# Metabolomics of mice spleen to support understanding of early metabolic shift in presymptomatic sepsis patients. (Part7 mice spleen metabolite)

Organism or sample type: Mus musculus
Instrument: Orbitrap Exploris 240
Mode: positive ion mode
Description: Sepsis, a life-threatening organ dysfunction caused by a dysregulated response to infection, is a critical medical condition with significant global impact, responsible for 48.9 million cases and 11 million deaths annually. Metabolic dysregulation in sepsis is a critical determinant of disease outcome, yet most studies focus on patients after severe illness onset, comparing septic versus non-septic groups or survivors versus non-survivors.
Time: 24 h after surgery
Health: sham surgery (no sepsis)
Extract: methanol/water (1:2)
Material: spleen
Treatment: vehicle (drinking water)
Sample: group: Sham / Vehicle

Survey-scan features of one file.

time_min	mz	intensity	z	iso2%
6.60	620.140	7.0e5	-	-
6.60	542.798	6.0e5	2	-
6.60	688.055	6.0e5	-	-
6.60	780.077	3.1e5	3	-
6.60	565.330	2.8e5	-	-
6.61	466.614	1.9e6	3	-
6.61	256.166	1.7e6	-	-
6.61	257.150	1.6e6	-	-
6.61	415.219	1.6e6	-	-
6.61	296.158	1.5e6	-	-
6.61	655.396	1.5e6	3	-
6.61	644.908	1.4e6	2	-
6.61	626.822	1.4e6	2	-
6.61	336.192	1.1e6	-	-
6.61	708.711	1.0e6	3	-
6.61	430.275	9.5e5	3	-
6.61	331.989	9.4e5	-	-
6.61	489.274	9.2e5	-	-
6.61	650.706	8.8e5	-	-
6.61	288.192	8.1e5	-	-
6.61	302.207	7.7e5	-	-
6.61	395.263	6.9e5	-	-
6.61	384.190	6.2e5	-	-
6.61	697.375	5.1e5	-	-
6.61	711.377	4.5e5	-	-
6.61	687.385	4.1e5	-	-
6.61	187.108	2.7e5	-	-
6.62	642.350	1.8e6	-	-
6.62	642.602	1.5e6	-	-
6.62	630.805	9.2e5	2	-
6.62	407.228	8.8e5	1	-
6.62	478.265	6.1e5	-	-
6.62	717.396	6.0e5	-	-
6.62	855.798	5.7e5	-	-
6.62	646.773	5.2e5	2	-
6.62	68.925	4.6e5	-	-
6.62	405.215	4.1e5	-	-
6.62	418.551	3.7e5	-	-
6.63	316.223	2.0e6	1	-
6.63	495.767	1.1e6	2	-
6.63	557.329	1.1e6	1	-
6.63	794.921	7.2e5	-	-
6.63	338.205	6.5e5	-	-
6.63	399.260	6.0e5	-	-
6.63	738.761	5.7e5	-	-
6.63	173.128	4.9e5	-	-
6.63	739.875	3.2e5	-	-
6.64	397.748	9.8e5	2	-
6.64	911.967	7.3e5	-	-
6.64	829.408	6.6e5	-	-
6.64	447.227	5.6e5	-	-
6.64	781.453	5.3e5	3	-
6.64	774.731	4.9e5	-	-
6.64	586.593	4.6e5	-	-
6.64	774.588	4.6e5	-	-
6.64	777.916	4.3e5	2	-
6.64	776.448	4.3e5	-	-
6.64	778.168	4.1e5	-	-
6.64	776.733	4.1e5	-	-
6.64	903.348	3.3e5	3	-
6.64	685.889	2.8e5	-	-
6.65	662.347	3.2e6	3	-
6.65	687.885	2.9e6	2	-
6.65	687.634	1.9e6	2	-
6.65	690.289	1.8e6	2	-
6.65	793.886	7.3e5	2	-
6.65	392.218	7.3e5	-	-
6.65	668.874	7.0e5	2	-
6.65	911.719	5.9e5	2	-
6.65	729.775	5.7e5	-	-
6.65	350.206	5.2e5	-	-
6.65	916.844	4.8e5	3	-
6.65	914.020	4.3e5	-	-
6.65	701.281	4.1e5	-	-
6.65	732.093	3.3e5	-	-
6.65	776.302	3.2e5	-	-
6.65	692.368	3.0e5	-	-
6.66	612.312	3.1e6	3	-
6.66	476.307	2.8e6	1	-
6.66	674.321	2.8e6	2	-
6.66	213.160	2.6e6	-	-
6.66	698.849	2.3e6	2	-
6.66	906.159	2.2e6	3	-
6.66	225.121	2.1e6	-	-
6.66	486.292	1.9e6	-	-
6.66	73.704	1.9e6	-	-
6.66	726.639	1.9e6	-	-
6.66	622.957	1.8e6	3	-
6.66	631.844	1.7e6	2	-
6.66	382.245	1.6e6	-	-
6.66	726.387	1.5e6	2	-
6.66	73.760	1.4e6	-	-
6.66	631.594	1.3e6	2	-
6.66	963.176	1.0e6	3	-
6.66	841.789	9.9e5	3	-
6.66	679.870	9.5e5	-	-
6.66	575.778	8.9e5	-	-
6.66	726.137	8.7e5	-	-
6.66	722.885	8.3e5	2	-
6.66	171.113	8.0e5	-	-
6.66	967.848	7.1e5	3	-
6.66	679.619	6.7e5	2	-
6.66	362.211	6.5e5	-	-
6.66	521.782	5.1e5	-	-
6.66	73.816	5.0e5	-	-
6.66	466.235	4.8e5	-	-
6.66	646.349	4.4e5	-	-
6.66	800.429	4.3e5	-	-
6.66	689.787	4.1e5	-	-
6.66	753.864	4.0e5	-	-
6.67	308.160	2.6e6	-	-
6.67	720.147	1.7e6	2	-
6.67	290.150	1.3e6	-	-
6.67	719.898	8.9e5	1	-
6.67	723.135	8.4e5	-	-
6.67	566.276	7.7e5	-	-
6.67	207.057	7.1e5	-	-
6.67	602.832	6.9e5	2	-
6.67	397.185	6.5e5	-	-
6.67	685.311	2.8e5	-	-
6.69	651.545	3.0e6	-	-
6.69	956.816	2.8e6	3	-
6.69	651.345	2.6e6	-	-
6.69	267.168	2.4e6	-	-
6.69	651.746	2.1e6	-	-
6.69	689.860	2.1e6	-	-
6.69	651.145	1.8e6	-	-
6.69	86.096	1.7e6	-	-
6.69	720.396	1.3e6	-	-
6.69	819.674	1.2e6	-	-
6.69	819.425	1.1e6	2	-
6.69	560.845	1.0e6	2	-
6.69	885.949	9.7e5	2	-
6.69	651.947	8.7e5	-	-
6.69	827.409	8.2e5	-	-
6.69	819.174	6.9e5	-	-
6.69	723.608	3.4e5	-	-
6.70	267.134	3.2e6	-	-
6.70	461.333	2.9e6	-	-
6.70	435.260	2.9e6	-	-
6.70	710.907	2.4e6	2	-
6.70	185.128	1.5e6	-	-
6.70	160.076	1.5e6	-	-
6.70	788.749	1.4e6	3	-
6.70	157.133	1.2e6	-	-
6.70	241.094	1.0e6	-	-
6.70	712.427	9.6e5	-	-
6.70	630.360	8.4e5	2	-
6.70	289.116	8.4e5	-	-
6.70	474.273	7.4e5	-	-
6.70	827.158	6.9e5	2	-
6.70	366.202	5.6e5	-	-
6.71	582.810	2.3e6	2	-
6.71	776.409	2.0e6	3	-
6.71	332.218	1.9e6	-	-
6.71	582.559	1.7e6	2	-
6.71	592.064	1.6e6	-	-
6.71	749.410	1.6e6	-	-
6.71	749.160	1.4e6	2	-
6.71	591.813	1.3e6	2	-
6.71	336.138	1.3e6	-	-
6.71	224.084	1.1e6	-	-
6.71	480.250	1.0e6	2	-
6.71	748.907	1.0e6	1	-
6.71	319.109	9.3e5	-	-
6.71	750.373	6.7e5	-	-
6.71	654.838	6.0e5	-	-
6.71	354.200	5.9e5	-	-
6.71	592.566	5.0e5	-	-
6.71	554.811	4.9e5	2	-
6.71	652.362	4.3e5	-	-
6.71	285.122	2.9e5	-	-
6.72	257.150	2.9e6	-	-
6.72	275.160	2.7e6	-	-
6.72	799.928	1.7e6	-	-
6.72	799.674	1.5e6	2	-
6.72	419.209	1.3e6	-	-
6.72	664.106	8.3e5	-	-
6.72	412.209	6.5e5	-	-
6.72	885.140	3.6e5	-	-
6.72	942.994	3.4e5	-	-
6.72	73.065	2.8e5	-	-
6.73	269.147	3.1e6	-	-
6.73	520.333	2.0e6	1	-
6.73	817.183	2.0e6	1	-
6.73	654.149	1.9e6	-	-
6.73	237.123	1.8e6	-	-
6.73	582.786	1.8e6	2	-
6.73	654.347	1.6e6	-	-
6.73	527.314	1.2e6	2	-
6.73	653.947	1.2e6	1	-
6.73	654.550	1.1e6	-	-
6.73	799.424	9.4e5	-	-
6.73	309.181	7.3e5	-	-
6.73	275.113	6.1e5	-	-
6.73	636.325	4.7e5	-	-
6.73	551.319	3.2e5	-	-
6.74	378.202	3.1e6	1	-
6.74	318.181	2.4e6	-	-
6.74	407.265	2.1e6	1	-
6.74	649.380	1.5e6	2	-
6.74	492.318	1.1e6	-	-
6.74	400.184	9.9e5	-	-
6.74	784.077	6.0e5	3	-
6.74	357.214	5.4e5	2	-
6.74	186.149	4.5e5	-	-
6.74	510.329	4.0e5	-	-
6.74	588.560	3.9e5	-	-
6.74	612.697	3.7e5	3	-
6.74	713.422	3.5e5	-	-
6.74	473.279	3.4e5	-	-
6.74	588.309	3.2e5	2	-
6.75	490.246	2.8e6	2	-
6.75	243.170	1.8e6	-	-
6.75	263.142	1.4e6	-	-
6.75	283.126	1.0e6	-	-
6.75	781.421	5.8e5	2	-
6.75	340.259	4.7e5	-	-
6.75	781.169	3.9e5	-	-
6.75	206.154	3.7e5	-	-
6.75	201.123	3.2e5	-	-
6.75	164.074	3.2e5	-	-
6.75	336.192	3.1e5	-	-
6.75	302.149	3.1e5	-	-
6.75	123.117	2.9e5	-	-
6.75	786.682	2.9e5	-	-
6.75	435.272	2.8e5	-	-
6.76	251.139	3.1e6	1	-
6.76	490.290	1.1e6	2	-
6.76	273.121	7.0e5	-	-
6.76	482.937	6.7e5	3	-
6.76	723.902	4.7e5	2	-
6.76	873.144	4.1e5	3	-
6.76	322.176	3.8e5	-	-
6.76	310.149	3.6e5	-	-
6.76	803.179	3.5e5	-	-
6.76	797.208	3.5e5	-	-
6.76	655.361	3.1e5	-	-
6.76	593.343	2.7e5	-	-
6.77	485.308	3.1e6	2	-
6.77	401.276	2.3e6	1	-
6.77	180.102	1.1e6	-	-
6.77	291.134	8.7e5	-	-
6.77	528.790	8.5e5	2	-
6.77	301.152	8.2e5	-	-
6.77	331.650	7.6e5	-	-
6.77	309.145	7.5e5	-	-
6.77	423.258	7.1e5	1	-
6.77	633.336	5.3e5	3	-
6.77	362.209	5.0e5	-	-
6.77	662.294	4.2e5	-	-
6.77	657.674	3.6e5	3	-
6.77	803.430	3.5e5	-	-
6.77	315.105	3.3e5	-	-
6.77	233.102	3.0e5	-	-
6.77	635.371	2.9e5	-	-
6.78	605.406	2.3e6	2	-
6.78	444.277	1.5e6	2	-
6.78	564.359	1.5e6	1	-
6.78	813.201	9.6e5	-	-
6.78	812.950	9.5e5	2	-
6.78	333.156	9.3e5	-	-
6.78	650.562	7.3e5	-	-
6.78	489.790	7.3e5	-	-
6.78	403.940	6.8e5	-	-
6.78	193.143	6.7e5	-	-
6.78	812.699	5.4e5	1	-
6.78	413.276	5.4e5	-	-
6.78	650.962	4.0e5	-	-
6.78	555.362	3.0e5	-	-
6.78	546.981	2.9e5	-	-
6.80	527.753	1.1e6	2	-
6.80	355.138	8.3e5	-	-
6.80	650.762	6.5e5	-	-
6.80	595.849	5.6e5	2	-
6.80	394.234	5.1e5	-	-
6.80	414.740	4.8e5	2	-
6.80	530.331	4.1e5	-	-
6.80	215.125	3.5e5	-	-
6.81	299.138	7.1e5	-	-
6.81	799.190	5.0e5	-	-
6.81	799.441	4.0e5	-	-
6.81	260.186	3.7e5	-	-
6.82	415.303	2.3e6	-	-
6.82	352.221	2.3e6	-	-
6.82	679.875	1.8e6	2	-
6.82	795.918	1.5e6	2	-
6.82	295.129	1.3e6	-	-
6.82	712.717	9.1e5	3	-
6.82	660.602	7.7e5	-	-
6.82	340.163	7.6e5	-	-
6.82	213.160	7.2e5	-	-
6.82	660.351	7.1e5	2	-
6.82	772.598	5.4e5	-	-
6.82	772.199	5.3e5	-	-
6.82	496.314	5.1e5	-	-
6.82	199.144	4.0e5	-	-
6.82	817.471	3.6e5	-	-
6.82	834.706	3.0e5	-	-
6.82	644.001	3.0e5	-	-
6.83	595.641	2.0e6	3	-
6.83	608.382	1.1e6	-	-
6.83	612.413	6.2e5	-	-
6.83	880.467	6.1e5	-	-
6.83	271.108	5.2e5	-	-
6.83	880.800	4.7e5	-	-
6.83	573.283	3.8e5	-	-
6.83	433.246	3.1e5	-	-
6.83	372.189	2.8e5	-	-
6.84	316.223	1.8e6	-	-
6.84	210.110	1.8e6	-	-
6.84	605.120	1.8e6	-	-
6.84	67.150	1.4e6	-	-
6.84	67.113	1.4e6	-	-
6.84	466.291	1.4e6	-	-
6.84	605.320	1.4e6	-	-
6.84	761.643	1.4e6	2	-
6.84	611.336	1.1e6	3	-
6.84	605.520	1.0e6	-	-
6.84	338.205	8.4e5	-	-
6.84	67.187	8.0e5	-	-
6.84	188.128	7.7e5	-	-
6.84	769.626	7.4e5	2	-
6.84	892.962	7.0e5	2	-
6.84	523.349	6.9e5	-	-
6.84	487.196	6.6e5	-	-
6.84	453.509	6.4e5	-	-
6.84	621.982	6.4e5	3	-
6.84	350.207	6.1e5	-	-
6.84	652.732	5.9e5	-	-
6.84	503.969	5.9e5	3	-
6.84	453.259	5.6e5	-	-
6.84	772.883	4.8e5	-	-
6.84	332.218	4.7e5	-	-
6.84	203.086	4.5e5	-	-
6.84	442.764	4.2e5	-	-
6.84	775.122	3.7e5	-	-
6.84	153.091	2.9e5	-	-
6.84	152.107	2.9e5	-	-
6.84	125.096	2.8e5	-	-
6.84	515.592	2.8e5	-	-
6.84	850.446	2.7e5	2	-
6.85	579.315	2.8e6	-	-
6.85	604.920	1.3e6	-	-
6.85	290.150	1.0e6	-	-
6.85	761.393	8.8e5	2	-
6.85	639.327	8.7e5	2	-
6.85	317.126	7.7e5	-	-
6.85	945.828	7.5e5	-	-
6.85	84.045	7.2e5	-	-
6.85	120.081	6.3e5	-	-
6.85	769.376	6.3e5	2	-
6.85	946.162	5.9e5	-	-
6.85	831.456	5.8e5	-	-
6.85	379.095	5.2e5	-	-
6.85	95.086	4.7e5	-	-
6.85	232.154	3.8e5	-	-
6.85	707.089	3.3e5	3	-
6.85	605.720	3.0e5	-	-
6.86	709.623	2.6e6	-	-
6.86	709.373	1.7e6	2	-
6.86	675.327	1.4e6	2	-
6.86	710.124	1.0e6	-	-
6.86	816.704	8.8e5	-	-
6.86	302.208	7.8e5	-	-
6.86	653.364	6.9e5	-	-
6.86	487.259	6.7e5	-	-
6.86	692.862	6.7e5	-	-
6.86	816.453	6.5e5	2	-
6.86	653.565	5.0e5	-	-
6.86	359.229	4.9e5	-	-
6.86	500.356	4.6e5	-	-
6.86	653.164	4.5e5	-	-
6.86	816.202	4.3e5	-	-
6.86	692.613	3.7e5	2	-
6.86	450.295	3.3e5	-	-
6.87	172.133	2.2e6	-	-
6.87	342.239	1.6e6	1	-
6.87	155.107	1.2e6	-	-
6.87	226.141	1.1e6	-	-
6.87	652.412	8.7e5	-	-
6.87	600.348	8.4e5	3	-
6.87	874.224	7.7e5	2	-
6.87	488.813	6.7e5	-	-
6.87	892.715	6.2e5	2	-
6.87	699.583	5.8e5	-	-
6.87	873.974	5.6e5	2	-
6.87	699.783	5.5e5	-	-
6.87	699.983	4.9e5	-	-
6.87	173.117	4.7e5	-	-
6.87	588.333	3.5e5	2	-
6.87	744.227	3.0e5	-	-
6.88	773.657	2.6e6	2	-
6.88	619.528	1.2e6	-	-
6.88	564.643	1.1e6	3	-
6.88	846.460	8.8e5	2	-
6.88	619.127	6.5e5	-	-
6.88	872.456	5.9e5	2	-
6.88	656.046	5.6e5	-	-
6.88	655.878	5.3e5	3	-
